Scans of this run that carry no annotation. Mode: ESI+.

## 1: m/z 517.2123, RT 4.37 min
{89.0578, 79}
{102.0677, 29}
{124.0798, 39}
{133.0794, 28}
{142.9354, 100}
{146.0916, 29}
{163.0271, 16}
{164.1036, 21}
{166.0914, 16}
{175.0870, 18}
{177.1110, 28}
{207.0517, 21}
{251.0749, 32}
{517.2180, 29}

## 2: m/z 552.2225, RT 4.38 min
{80.0546, 19}
{89.0587, 49}
{102.0669, 33}
{124.0792, 40}
{133.0845, 100}
{146.0932, 36}
{155.0976, 25}
{168.1034, 15}
{177.1106, 54}
{395.2211, 14}
{413.2320, 33}
{511.2000, 21}
{529.2108, 55}
{530.2082, 16}

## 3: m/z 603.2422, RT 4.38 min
{80.0531, 28}
{89.0575, 100}
{102.0647, 27}
{124.0807, 27}
{133.0831, 65}
{144.0742, 22}
{166.0912, 23}
{168.1075, 28}
{177.1109, 53}
{188.1032, 27}
{210.1138, 21}
{221.1373, 25}
{232.1252, 25}
{603.2446, 22}

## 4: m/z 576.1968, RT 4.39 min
{80.0537, 28}
{87.0429, 19}
{89.0583, 93}
{102.0659, 45}
{124.0798, 42}
{133.0843, 100}
{144.0754, 12}
{146.0924, 28}
{155.0984, 18}
{168.1044, 27}
{177.1100, 54}
{188.1002, 13}
{199.1235, 16}
{221.1359, 18}

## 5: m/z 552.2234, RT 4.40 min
{80.0523, 27}
{89.0587, 100}
{102.0661, 43}
{124.0780, 41}
{133.0852, 64}
{155.0952, 15}
{177.1100, 45}
{395.2242, 16}
{413.2301, 44}
{431.2407, 21}
{493.1826, 20}
{511.1913, 18}
{529.2108, 81}
{530.2101, 40}

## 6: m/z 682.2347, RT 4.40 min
{80.0533, 28}
{87.0431, 23}
{89.0583, 90}
{102.0670, 26}
{124.0793, 55}
{133.0848, 100}
{134.0892, 16}
{144.0768, 23}
{146.0926, 50}
{155.0976, 34}
{168.1049, 19}
{177.1109, 84}
{199.1257, 21}
{221.1377, 28}

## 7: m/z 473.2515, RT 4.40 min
{124.0793, 7}
{166.0954, 8}
{195.1396, 9}
{207.0479, 7}
{207.1353, 11}
{215.1746, 7}
{261.1771, 7}
{289.2095, 11}
{297.3222, 8}
{304.1657, 12}
{306.1468, 7}
{357.2744, 100}
{358.2785, 26}
{375.2916, 14}

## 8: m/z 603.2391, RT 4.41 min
{80.0533, 28}
{87.0419, 23}
{89.0584, 94}
{102.0656, 36}
{124.0798, 47}
{133.0846, 100}
{144.0765, 20}
{146.0919, 34}
{155.0995, 21}
{168.1060, 21}
{177.1121, 49}
{221.1381, 29}
{243.1476, 12}
{265.1622, 12}

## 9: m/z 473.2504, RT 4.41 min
{89.0580, 9}
{102.0671, 7}
{124.0908, 6}
{161.1345, 7}
{189.1060, 9}
{207.1505, 8}
{221.1498, 7}
{229.1898, 6}
{275.2039, 10}
{357.2726, 100}
{358.2801, 20}
{375.2851, 24}
{390.0637, 8}
{432.2358, 7}

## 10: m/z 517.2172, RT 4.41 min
{89.0588, 43}
{102.0646, 18}
{124.0794, 27}
{133.0847, 75}
{142.9372, 100}
{144.0746, 18}
{146.0923, 40}
{155.0993, 18}
{164.1027, 12}
{166.0919, 15}
{177.1066, 12}
{213.9842, 14}
{221.1108, 17}
{517.2128, 71}

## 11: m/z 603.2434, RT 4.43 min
{87.0443, 13}
{89.0584, 71}
{102.0669, 47}
{124.0793, 40}
{133.0848, 100}
{146.0925, 20}
{168.1084, 19}
{177.1113, 36}
{190.1179, 13}
{199.1253, 13}
{221.1352, 24}
{246.9781, 14}
{299.1349, 12}
{603.2421, 13}

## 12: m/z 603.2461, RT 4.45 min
{87.0420, 35}
{89.0580, 76}
{102.0636, 29}
{124.0818, 38}
{133.0842, 100}
{146.0927, 65}
{155.1019, 53}
{177.1108, 85}
{188.1071, 33}
{221.1375, 35}
{246.9796, 29}
{248.9744, 26}
{299.1378, 84}
{603.2439, 55}

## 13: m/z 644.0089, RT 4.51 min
{87.0423, 14}
{89.0610, 16}
{102.0683, 23}
{124.0769, 17}
{133.0843, 24}
{137.1430, 15}
{174.0689, 13}
{177.1104, 16}
{188.1073, 13}
{221.1384, 17}
{385.7658, 13}
{448.9093, 15}
{551.9604, 18}
{644.0028, 100}

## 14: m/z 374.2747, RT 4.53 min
{159.1158, 6}
{185.1333, 4}
{213.1626, 8}
{227.1783, 4}
{239.1799, 8}
{245.1538, 6}
{254.2021, 6}
{337.2500, 5}
{355.2614, 100}
{356.2638, 25}
{374.2740, 10}

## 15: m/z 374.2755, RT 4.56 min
{109.0993, 5}
{145.1030, 10}
{159.1157, 5}
{199.1448, 8}
{213.1617, 8}
{239.1795, 11}
{240.1847, 5}
{245.1533, 10}
{254.2027, 6}
{337.2527, 10}
{355.2616, 100}
{356.2667, 21}
{357.2692, 6}
{374.2737, 10}

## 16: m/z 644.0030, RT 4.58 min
{89.0579, 19}
{146.0938, 13}
{169.0172, 11}
{177.1155, 17}
{235.7928, 17}
{261.9359, 10}
{386.8855, 8}
{411.5042, 8}
{499.5111, 8}
{522.8968, 11}
{526.2891, 8}
{600.5630, 8}
{625.2720, 8}
{644.0024, 100}

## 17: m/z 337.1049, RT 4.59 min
{113.9941, 4}
{156.9948, 5}
{159.0003, 4}
{169.0195, 9}
{199.0078, 6}
{253.9556, 7}
{261.9596, 4}
{291.2001, 6}
{293.0514, 12}
{300.9056, 4}
{301.1434, 4}
{327.6749, 7}
{335.1822, 7}
{337.1027, 100}

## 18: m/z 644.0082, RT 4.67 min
{89.0587, 12}
{102.0653, 8}
{133.0067, 7}
{149.0128, 9}
{159.0238, 8}
{177.1086, 11}
{264.0052, 7}
{278.1700, 8}
{300.8463, 7}
{317.9527, 9}
{319.8672, 9}
{575.6259, 8}
{641.6841, 10}
{644.0084, 100}

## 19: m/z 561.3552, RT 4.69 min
{102.0677, 9}
{133.0898, 8}
{149.0122, 10}
{223.0497, 10}
{230.2500, 11}
{244.9649, 11}
{251.1397, 10}
{315.9661, 8}
{350.9745, 11}
{371.2466, 13}
{379.1720, 9}
{526.3685, 8}
{544.2955, 10}
{561.3571, 100}

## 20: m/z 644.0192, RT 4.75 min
{80.0535, 54}
{89.0582, 85}
{111.0728, 59}
{129.0997, 59}
{149.0159, 100}
{155.0833, 56}
{176.9138, 61}
{268.9642, 95}
{290.9880, 53}
{378.7347, 63}
{532.9246, 64}
{544.9766, 63}
{574.0198, 54}
{605.0272, 63}

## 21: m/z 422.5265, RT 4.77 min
{131.0047, 36}
{136.9322, 39}
{149.0152, 78}
{153.0371, 32}
{167.0228, 92}
{170.9957, 34}
{175.0388, 38}
{245.9400, 32}
{272.0031, 34}
{292.9431, 34}
{309.1808, 32}
{376.8893, 53}
{377.0149, 100}
{385.4755, 39}

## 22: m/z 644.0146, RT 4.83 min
{159.0099, 8}
{167.0234, 11}
{198.9411, 11}
{221.9897, 8}
{256.9962, 14}
{290.8081, 8}
{323.0055, 10}
{355.1721, 8}
{528.1923, 10}
{534.0344, 8}
{560.5259, 9}
{598.0036, 8}
{598.0552, 9}
{644.0098, 100}

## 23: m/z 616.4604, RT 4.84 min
{243.9436, 69}
{246.9245, 48}
{247.9307, 66}
{287.9475, 59}
{289.9435, 65}
{290.9278, 52}
{331.9563, 100}
{351.9601, 47}
{383.3325, 53}
{413.9784, 70}
{475.9940, 70}
{540.0060, 97}
{558.0137, 55}
{616.4559, 78}

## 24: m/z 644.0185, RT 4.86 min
{89.0585, 10}
{147.1101, 9}
{177.0993, 18}
{249.0871, 10}
{253.7977, 9}
{500.9652, 8}
{509.3817, 8}
{511.6532, 12}
{553.0184, 9}
{569.5356, 12}
{597.0571, 14}
{618.1141, 8}
{623.7215, 8}
{644.0101, 100}

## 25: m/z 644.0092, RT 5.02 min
{80.0462, 9}
{92.0740, 7}
{122.0640, 8}
{146.0995, 12}
{159.1076, 9}
{210.9909, 9}
{227.8771, 11}
{236.0398, 10}
{250.8066, 11}
{304.0465, 10}
{442.1215, 9}
{493.7618, 9}
{506.8513, 9}
{644.0117, 100}

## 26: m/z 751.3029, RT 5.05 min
{119.0871, 9}
{149.0139, 14}
{192.0070, 10}
{271.8974, 9}
{285.1317, 10}
{340.2154, 8}
{346.0685, 9}
{437.0525, 8}
{437.1938, 100}
{438.1926, 17}
{497.0074, 8}
{534.2412, 9}
{634.9977, 9}
{689.0295, 8}

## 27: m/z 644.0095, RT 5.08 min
{131.0109, 8}
{133.0791, 10}
{168.1102, 11}
{169.1076, 8}
{207.1722, 10}
{254.1521, 9}
{341.2115, 10}
{366.2785, 10}
{451.2402, 10}
{481.2187, 9}
{481.2628, 11}
{522.8815, 9}
{555.1544, 8}
{644.0110, 100}

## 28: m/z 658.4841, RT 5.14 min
{84.0796, 9}
{86.1000, 9}
{117.0882, 100}
{118.0928, 15}
{175.1335, 77}
{176.1409, 11}
{233.1777, 36}
{234.1774, 13}
{246.9470, 9}
{291.2158, 16}
{329.2397, 9}
{462.7183, 11}
{464.6651, 9}
{610.9988, 10}

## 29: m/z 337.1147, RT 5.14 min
{177.0116, 52}
{186.9822, 60}
{216.9503, 40}
{233.9698, 54}
{249.1855, 44}
{254.9854, 38}
{263.0115, 38}
{264.9672, 46}
{270.1145, 63}
{280.9430, 38}
{289.1961, 48}
{307.0211, 65}
{312.0220, 100}
{317.1212, 44}

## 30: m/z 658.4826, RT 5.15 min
{117.0912, 100}
{135.0752, 10}
{146.0851, 13}
{157.1198, 11}
{175.1326, 44}
{176.1475, 11}
{217.9897, 11}
{233.1737, 51}
{271.1570, 10}
{291.2139, 23}
{349.2619, 12}
{402.0945, 16}
{465.3354, 19}
{658.4792, 16}

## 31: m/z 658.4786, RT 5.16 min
{117.0913, 100}
{135.0809, 10}
{173.1160, 12}
{175.1319, 92}
{176.1364, 15}
{233.1785, 44}
{234.1788, 13}
{270.0737, 10}
{291.2128, 22}
{349.2520, 11}
{350.2718, 10}
{465.3452, 15}
{566.2784, 12}
{600.9447, 11}

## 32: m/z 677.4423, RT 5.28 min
{154.0236, 9}
{214.8763, 7}
{219.2582, 7}
{221.1451, 8}
{288.9844, 9}
{498.7669, 8}
{536.5381, 16}
{538.5163, 13}
{543.0840, 7}
{559.6701, 8}
{599.3801, 8}
{607.9883, 8}
{613.8725, 7}
{677.4433, 100}

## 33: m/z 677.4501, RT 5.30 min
{157.0119, 10}
{210.1243, 14}
{292.0528, 10}
{316.0215, 10}
{319.3267, 9}
{365.1196, 16}
{415.0959, 10}
{482.3880, 9}
{538.5147, 17}
{589.0283, 10}
{622.0247, 10}
{626.3643, 11}
{675.3969, 10}
{677.4424, 100}

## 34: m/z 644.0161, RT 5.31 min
{97.0299, 10}
{182.0443, 9}
{208.1039, 9}
{211.0140, 10}
{220.0413, 9}
{270.0673, 9}
{299.2697, 11}
{357.1109, 9}
{398.2103, 11}
{475.0110, 9}
{609.1912, 9}
{609.6116, 9}
{614.0239, 9}
{644.0135, 100}

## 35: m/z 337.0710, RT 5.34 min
{133.0101, 66}
{207.1366, 56}
{218.9815, 44}
{227.0167, 44}
{255.0161, 42}
{261.1712, 46}
{261.2220, 49}
{264.1602, 49}
{276.1110, 49}
{277.1702, 42}
{278.8825, 58}
{299.1947, 47}
{316.1435, 64}
{335.2276, 100}

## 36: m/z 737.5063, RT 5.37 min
{115.0401, 18}
{131.0357, 10}
{184.0728, 22}
{186.9882, 9}
{242.2741, 11}
{264.9202, 10}
{302.1737, 9}
{326.0756, 10}
{405.9085, 11}
{421.1496, 9}
{470.1334, 12}
{644.0068, 35}
{655.0767, 9}
{737.5047, 100}

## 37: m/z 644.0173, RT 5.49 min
{80.0543, 7}
{135.1009, 8}
{177.1163, 7}
{220.0382, 8}
{249.9321, 8}
{517.2137, 7}
{528.2392, 7}
{540.1121, 8}
{553.1177, 11}
{585.2907, 7}
{595.1489, 11}
{602.0410, 13}
{622.0235, 8}
{644.0077, 100}

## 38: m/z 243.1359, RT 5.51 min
{85.0980, 9}
{94.9742, 8}
{100.1067, 8}
{106.9482, 8}
{112.0502, 9}
{134.9957, 10}
{159.0991, 7}
{179.1805, 7}
{194.2172, 9}
{213.1165, 7}
{221.0171, 15}
{221.8643, 9}
{229.0317, 7}
{243.1358, 100}

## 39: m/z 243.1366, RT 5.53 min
{149.0977, 6}
{152.0634, 6}
{184.9519, 10}
{188.0187, 6}
{198.9760, 9}
{206.1052, 8}
{208.1154, 11}
{209.0750, 5}
{232.0814, 9}
{243.1387, 100}

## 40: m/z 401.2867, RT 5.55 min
{120.0631, 9}
{131.0650, 9}
{133.0601, 12}
{172.0714, 9}
{285.1752, 10}
{328.9171, 10}
{336.9537, 11}
{354.2436, 9}
{357.9967, 9}
{358.9857, 9}
{384.3116, 12}
{397.0519, 10}
{399.2428, 11}
{401.2894, 100}

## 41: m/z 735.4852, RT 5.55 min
{117.0777, 11}
{271.0824, 9}
{292.9138, 10}
{311.0218, 9}
{319.0984, 11}
{361.0782, 11}
{407.0233, 11}
{439.0444, 11}
{440.2133, 9}
{513.0078, 11}
{550.2095, 9}
{644.0083, 14}
{680.0210, 13}
{735.4824, 100}

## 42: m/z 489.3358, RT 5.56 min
{114.0693, 9}
{142.9413, 10}
{148.0783, 9}
{256.9969, 8}
{291.0189, 12}
{296.9664, 9}
{388.0856, 10}
{394.6827, 9}
{401.1574, 20}
{419.1831, 38}
{421.0291, 9}
{429.2112, 11}
{462.0337, 9}
{489.3402, 100}

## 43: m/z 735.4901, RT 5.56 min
{184.0750, 8}
{296.0284, 8}
{304.1537, 9}
{347.1809, 9}
{456.3097, 9}
{456.5389, 9}
{469.2687, 8}
{517.9763, 9}
{530.9800, 8}
{622.0485, 10}
{623.0331, 9}
{644.0020, 16}
{646.0157, 9}
{735.4899, 100}

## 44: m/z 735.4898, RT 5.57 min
{225.0311, 9}
{260.0044, 11}
{279.2136, 8}
{310.0934, 7}
{324.8745, 8}
{392.8825, 9}
{438.1996, 14}
{479.2239, 9}
{628.1014, 7}
{644.0161, 12}
{656.6483, 7}
{668.0237, 11}
{716.3311, 8}
{735.4918, 100}

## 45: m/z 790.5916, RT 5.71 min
{117.0961, 35}
{184.0723, 47}
{197.1425, 35}
{202.9597, 34}
{227.0131, 44}
{249.0100, 35}
{278.9651, 34}
{340.2625, 34}
{435.1481, 36}
{440.0121, 43}
{463.6686, 42}
{557.2039, 38}
{644.0141, 35}
{790.5811, 100}

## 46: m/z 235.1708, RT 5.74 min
{136.1137, 7}
{163.0360, 7}
{177.0101, 16}
{179.1076, 28}
{180.1171, 7}
{191.0792, 7}
{191.9552, 9}
{192.8546, 8}
{195.0201, 7}
{201.9254, 8}
{204.0554, 7}
{212.0027, 7}
{213.0090, 7}
{235.1715, 100}

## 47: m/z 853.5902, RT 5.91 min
{176.0225, 5}
{184.0748, 6}
{207.9796, 5}
{223.0609, 6}
{307.0513, 5}
{348.9862, 5}
{477.9146, 6}
{546.1561, 5}
{744.6874, 6}
{745.8468, 5}
{756.0447, 7}
{817.4591, 7}
{851.8174, 5}
{853.5900, 100}

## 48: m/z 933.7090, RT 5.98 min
{243.0911, 5}
{261.1007, 6}
{319.1939, 9}
{337.2064, 49}
{338.2071, 6}
{343.2255, 7}
{355.2158, 100}
{356.2200, 20}
{373.2284, 7}
{635.4559, 100}
{636.4600, 38}
{637.4679, 10}

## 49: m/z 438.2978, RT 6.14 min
{145.1095, 13}
{155.0089, 12}
{224.0645, 13}
{247.0353, 14}
{253.1048, 15}
{266.2871, 100}
{267.2837, 16}
{284.3020, 27}
{287.1573, 16}
{331.1788, 16}
{351.1950, 13}
{367.0352, 13}
{429.2300, 14}
{436.1388, 20}

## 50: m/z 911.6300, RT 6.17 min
{104.1063, 7}
{144.0484, 6}
{184.0757, 6}
{229.0008, 4}
{233.1503, 4}
{293.2014, 5}
{297.1691, 7}
{416.1911, 5}
{468.0522, 5}
{517.2899, 4}
{518.3325, 8}
{581.0677, 6}
{653.2395, 4}
{911.6334, 100}

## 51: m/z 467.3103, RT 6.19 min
{82.0731, 8}
{98.9814, 9}
{109.0951, 7}
{137.0719, 7}
{257.2359, 7}
{268.1477, 8}
{327.2968, 8}
{410.0383, 14}
{413.4980, 8}
{423.5127, 9}
{434.2305, 15}
{464.3092, 12}
{465.2961, 10}
{467.3129, 100}

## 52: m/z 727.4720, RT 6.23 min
{95.0847, 52}
{204.9766, 56}
{253.9694, 52}
{259.1378, 57}
{276.8766, 63}
{277.3288, 65}
{318.6735, 50}
{370.4245, 74}
{489.0934, 59}
{542.2908, 50}
{548.5245, 61}
{612.2333, 54}
{641.3580, 100}
{705.3920, 65}

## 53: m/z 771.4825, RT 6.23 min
{175.1253, 5}
{204.9791, 5}
{211.1373, 6}
{272.0847, 5}
{329.1706, 7}
{350.0183, 5}
{427.1658, 8}
{435.2247, 5}
{457.9531, 5}
{515.1086, 5}
{641.9019, 5}
{685.3656, 5}
{751.7039, 8}
{771.4875, 100}

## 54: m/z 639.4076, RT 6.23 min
{146.9794, 7}
{158.1266, 8}
{161.0875, 9}
{232.1253, 11}
{251.1177, 7}
{300.0144, 8}
{417.3584, 9}
{438.4645, 7}
{518.3246, 8}
{524.2689, 7}
{553.2932, 12}
{597.0383, 12}
{602.0344, 11}
{639.4071, 100}

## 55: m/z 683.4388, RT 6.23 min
{168.0926, 5}
{252.1563, 4}
{266.2839, 4}
{352.2539, 5}
{359.0233, 5}
{486.9534, 5}
{492.1491, 4}
{535.2966, 4}
{538.1282, 5}
{539.5403, 12}
{605.5336, 4}
{622.0172, 4}
{681.3764, 6}
{683.4363, 100}

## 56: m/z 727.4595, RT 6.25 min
{184.0760, 8}
{202.0817, 4}
{249.2076, 5}
{276.1561, 6}
{342.2507, 5}
{372.7863, 5}
{377.9487, 5}
{405.0582, 5}
{408.0372, 5}
{421.2032, 4}
{544.7588, 5}
{641.3361, 5}
{713.0089, 5}
{727.4590, 100}

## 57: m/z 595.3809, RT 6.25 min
{149.0120, 4}
{177.0179, 4}
{180.1035, 4}
{261.1404, 4}
{280.0473, 4}
{283.1523, 5}
{376.3630, 5}
{509.2609, 4}
{534.3284, 6}
{543.0219, 4}
{560.1487, 4}
{563.5030, 5}
{581.5018, 6}
{595.3829, 100}

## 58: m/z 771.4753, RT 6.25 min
{128.1545, 7}
{128.9508, 7}
{230.0354, 9}
{298.1671, 6}
{331.1837, 7}
{331.4054, 9}
{394.4332, 8}
{401.3941, 7}
{438.3087, 6}
{570.9890, 6}
{714.9990, 11}
{751.4424, 6}
{769.2389, 9}
{771.4866, 100}

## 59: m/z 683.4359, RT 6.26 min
{95.0856, 3}
{117.0948, 3}
{144.0619, 3}
{162.9479, 3}
{243.1215, 3}
{261.0770, 3}
{439.7656, 3}
{538.5368, 3}
{540.5345, 3}
{560.1196, 3}
{597.3124, 3}
{622.1004, 3}
{680.5393, 6}
{683.4368, 100}

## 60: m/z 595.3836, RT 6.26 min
{171.0644, 3}
{233.1346, 3}
{243.1253, 3}
{264.1031, 3}
{299.1300, 3}
{415.2204, 3}
{419.1966, 3}
{432.8125, 3}
{441.2996, 3}
{469.2385, 4}
{506.8118, 3}
{509.2795, 6}
{551.9835, 3}
{595.3837, 100}

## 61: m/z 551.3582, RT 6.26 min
{104.1098, 4}
{200.1033, 4}
{210.9660, 4}
{289.0250, 4}
{298.3474, 5}
{318.2921, 7}
{425.1998, 4}
{429.3004, 4}
{465.9097, 5}
{478.3217, 5}
{495.1804, 4}
{505.1461, 5}
{533.3696, 4}
{551.3562, 100}

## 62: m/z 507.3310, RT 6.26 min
{107.0149, 6}
{142.0278, 17}
{155.0658, 6}
{160.1199, 6}
{235.0005, 6}
{235.0471, 6}
{283.2681, 5}
{313.2745, 9}
{338.2701, 6}
{369.3716, 5}
{431.6934, 9}
{440.5176, 7}
{497.1981, 6}
{507.3309, 100}

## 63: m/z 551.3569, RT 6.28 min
{93.0583, 3}
{155.0661, 3}
{243.1301, 3}
{243.2963, 3}
{296.2248, 2}
{298.3527, 5}
{336.0259, 3}
{421.7234, 3}
{465.2493, 3}
{492.6677, 3}
{497.0372, 3}
{526.2155, 3}
{548.3463, 3}
{551.3562, 100}

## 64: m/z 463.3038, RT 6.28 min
{131.1093, 6}
{186.0872, 4}
{187.1031, 5}
{233.0269, 6}
{265.0371, 4}
{283.0771, 5}
{292.3013, 19}
{296.2188, 5}
{385.2421, 4}
{391.1848, 5}
{401.2048, 5}
{419.2708, 6}
{434.1888, 5}
{463.3014, 100}

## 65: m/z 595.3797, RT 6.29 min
{142.0637, 3}
{159.0799, 3}
{170.9588, 2}
{200.1004, 3}
{215.0851, 2}
{257.1360, 2}
{271.2385, 3}
{294.2078, 3}
{349.1165, 3}
{374.6985, 4}
{510.2863, 2}
{557.1493, 2}
{592.3935, 3}
{595.3811, 100}

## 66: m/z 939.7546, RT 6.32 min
{321.2112, 11}
{339.2217, 40}
{340.2254, 8}
{345.2387, 13}
{357.2324, 43}
{358.2352, 8}
{375.2428, 19}
{639.4882, 100}
{640.4919, 40}
{641.4928, 9}

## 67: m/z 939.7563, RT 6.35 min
{321.2115, 8}
{339.2222, 36}
{340.2250, 7}
{345.2386, 10}
{357.2324, 43}
{358.2342, 8}
{375.2446, 19}
{639.4885, 100}
{640.4904, 41}
{641.4939, 10}

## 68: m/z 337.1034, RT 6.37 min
{105.0449, 4}
{131.0015, 3}
{135.1150, 3}
{136.9321, 3}
{155.1177, 3}
{167.0411, 2}
{210.0707, 3}
{233.9916, 2}
{251.1254, 3}
{277.1767, 3}
{307.1983, 3}
{321.2153, 2}
{330.6646, 4}
{337.1074, 100}

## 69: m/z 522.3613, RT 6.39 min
{86.0981, 5}
{104.1071, 40}
{106.0516, 5}
{125.0000, 5}
{142.0269, 9}
{184.0416, 4}
{184.0747, 66}
{185.0765, 5}
{225.0762, 4}
{341.3053, 8}
{358.2393, 6}
{421.2937, 6}
{520.3270, 4}
{522.3541, 100}

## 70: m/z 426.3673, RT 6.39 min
{85.0260, 75}
{162.1162, 17}
{248.1088, 17}
{269.1487, 14}
{339.2230, 54}
{355.2009, 12}
{357.2312, 100}
{358.2400, 18}
{367.2943, 12}
{375.2550, 15}
{410.3380, 14}
{424.2683, 38}
{424.3503, 26}
{424.7805, 13}

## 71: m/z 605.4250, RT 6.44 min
{89.0580, 6}
{104.1043, 7}
{166.0881, 8}
{186.0811, 6}
{196.9380, 6}
{320.8647, 11}
{414.6908, 8}
{438.3080, 6}
{452.2613, 8}
{552.3636, 6}
{579.2645, 6}
{585.5213, 7}
{603.4094, 7}
{605.4261, 100}

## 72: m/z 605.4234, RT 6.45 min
{84.0904, 8}
{89.0500, 6}
{190.1045, 8}
{192.1850, 7}
{284.9317, 10}
{355.2036, 8}
{371.0403, 7}
{389.7466, 9}
{536.0687, 8}
{565.7931, 8}
{571.7343, 7}
{583.5279, 7}
{602.1356, 10}
{605.4272, 100}

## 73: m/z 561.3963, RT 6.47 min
{213.9565, 8}
{279.0298, 8}
{294.8207, 8}
{329.2025, 7}
{333.1119, 9}
{337.1032, 9}
{347.1512, 13}
{377.0287, 8}
{458.1401, 8}
{506.9934, 8}
{508.7521, 10}
{545.3565, 8}
{558.3420, 8}
{561.3998, 100}

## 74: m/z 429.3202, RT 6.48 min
{125.0030, 5}
{242.0591, 4}
{267.1364, 5}
{285.1299, 5}
{296.2632, 5}
{327.2690, 5}
{333.1745, 6}
{355.2159, 10}
{371.1960, 7}
{373.2227, 6}
{401.2460, 5}
{426.3599, 9}
{427.3589, 21}
{429.3221, 100}

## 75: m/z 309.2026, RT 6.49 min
{96.0814, 63}
{135.1018, 69}
{135.1215, 72}
{196.1152, 84}
{206.8698, 72}
{223.0826, 100}
{226.0965, 91}
{246.9929, 53}
{293.2426, 75}
{297.0289, 72}

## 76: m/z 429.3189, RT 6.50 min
{79.0538, 3}
{85.0270, 7}
{90.9763, 4}
{149.1324, 4}
{177.1133, 3}
{309.1755, 3}
{341.1918, 3}
{356.2300, 4}
{373.1926, 5}
{426.3633, 12}
{427.0962, 3}
{427.3635, 21}
{427.8187, 3}
{429.3203, 100}

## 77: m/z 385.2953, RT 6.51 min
{101.0174, 5}
{130.0869, 8}
{154.9333, 8}
{155.0146, 8}
{187.1418, 6}
{200.0310, 5}
{244.1161, 9}
{247.9303, 7}
{276.9720, 6}
{337.9021, 7}
{338.2543, 11}
{343.0028, 9}
{370.8715, 5}
{385.2927, 100}

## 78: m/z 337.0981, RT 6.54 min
{95.0852, 64}
{99.9858, 89}
{107.0692, 67}
{122.1067, 69}
{215.0613, 67}
{223.0031, 69}
{237.2340, 75}
{238.9842, 75}
{248.8966, 67}
{319.9799, 78}
{320.0696, 67}
{327.7583, 100}
{335.1325, 69}
{335.2529, 67}

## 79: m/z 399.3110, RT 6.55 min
{123.1159, 6}
{151.0099, 6}
{157.0292, 8}
{203.0624, 6}
{336.1403, 7}
{339.2151, 9}
{341.2741, 6}
{355.8993, 8}
{359.2487, 6}
{366.9963, 6}
{368.6560, 7}
{378.0044, 10}
{384.6523, 9}
{399.3088, 100}

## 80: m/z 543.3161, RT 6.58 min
{142.0278, 23}
{145.0932, 7}
{205.0031, 6}
{222.9525, 6}
{285.1744, 7}
{359.0160, 8}
{379.3219, 6}
{415.3237, 7}
{435.9595, 7}
{497.3088, 22}
{498.3158, 8}
{521.0076, 8}
{534.9976, 8}
{543.3137, 100}

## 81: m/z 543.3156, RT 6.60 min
{104.1087, 5}
{142.0276, 6}
{175.9986, 8}
{177.1223, 9}
{188.1608, 6}
{313.2772, 8}
{315.1877, 6}
{360.1214, 5}
{457.0362, 7}
{493.7642, 8}
{497.3103, 11}
{501.7248, 8}
{541.2927, 7}
{543.3137, 100}

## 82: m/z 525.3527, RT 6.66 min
{124.9963, 6}
{125.1346, 5}
{142.0260, 6}
{175.1341, 6}
{184.0720, 5}
{309.2513, 4}
{327.2225, 5}
{341.3110, 24}
{387.2885, 5}
{421.2691, 6}
{501.2709, 5}
{508.3002, 5}
{522.0645, 5}
{525.3527, 100}

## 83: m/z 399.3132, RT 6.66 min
{85.0281, 12}
{100.9941, 3}
{115.9630, 4}
{182.9678, 3}
{221.0927, 4}
{268.1244, 3}
{299.2844, 3}
{326.2159, 3}
{338.2074, 4}
{345.9913, 4}
{347.3371, 4}
{387.0125, 3}
{397.3453, 4}
{399.3116, 100}

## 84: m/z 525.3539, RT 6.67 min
{88.0419, 14}
{109.0563, 9}
{120.0806, 9}
{133.0855, 14}
{184.0661, 9}
{203.8225, 10}
{341.3029, 29}
{342.3056, 16}
{354.2828, 9}
{383.3759, 9}
{422.2740, 9}
{509.3082, 9}
{523.3585, 14}
{525.3530, 100}

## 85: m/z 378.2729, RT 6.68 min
{85.1018, 38}
{89.0562, 47}
{127.1512, 33}
{133.9691, 30}
{195.1240, 65}
{210.0837, 40}
{263.1233, 32}
{304.6723, 40}
{314.2268, 28}
{337.2138, 29}
{340.1626, 63}
{347.9908, 35}
{355.2294, 30}
{378.2766, 100}

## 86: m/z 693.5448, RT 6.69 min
{234.9832, 8}
{266.2861, 10}
{306.2802, 8}
{495.9175, 8}
{531.5113, 13}
{534.5290, 9}
{536.5417, 8}
{550.5080, 10}
{551.5114, 12}
{552.5355, 100}
{553.5413, 25}
{554.5432, 10}
{691.5495, 9}
{693.5495, 24}

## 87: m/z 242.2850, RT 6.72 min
{82.9469, 5}
{85.0976, 12}
{136.1029, 5}
{141.9912, 8}
{185.0179, 7}
{207.1375, 7}
{227.1640, 9}
{227.9696, 7}
{242.2868, 100}

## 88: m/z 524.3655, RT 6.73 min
{142.0275, 26}
{173.0202, 11}
{184.0765, 100}
{199.0782, 10}
{330.8299, 10}
{337.2092, 16}
{339.2948, 14}
{341.3042, 63}
{508.2974, 15}
{509.4046, 12}
{522.3030, 13}
{522.3562, 17}
{522.5933, 11}
{524.3651, 41}

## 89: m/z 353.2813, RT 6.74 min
{77.0053, 27}
{81.0693, 28}
{95.0174, 24}
{95.0857, 28}
{101.0959, 36}
{109.1005, 28}
{124.8307, 40}
{151.0936, 36}
{230.0155, 38}
{263.2348, 44}
{299.0812, 27}
{331.3036, 100}
{332.3059, 42}
{351.2600, 29}

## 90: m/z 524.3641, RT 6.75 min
{142.0257, 20}
{184.0734, 100}
{235.1629, 9}
{254.0923, 8}
{260.0503, 9}
{341.3061, 44}
{342.3086, 10}
{353.3271, 9}
{362.2747, 8}
{397.3065, 9}
{421.2817, 9}
{506.3886, 11}
{522.3684, 10}
{524.3715, 42}

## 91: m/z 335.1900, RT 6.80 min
{107.0659, 41}
{122.0711, 43}
{149.0158, 53}
{152.0781, 78}
{152.0969, 49}
{169.0130, 47}
{181.0369, 71}
{200.0296, 37}
{203.0177, 45}
{207.0347, 49}
{208.9684, 71}
{222.0778, 49}
{333.1594, 100}
{335.1862, 59}

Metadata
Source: Homo sapiens
MS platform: impact
Sample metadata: extract: ethanol-water (9:1); method: C18 reverse phase, ESI positive, Maxis Impact HD; time: day 0; clinical group: healthy; material: feces
Title: Malawi Legume Study
Keywords: Stool, metabolomics
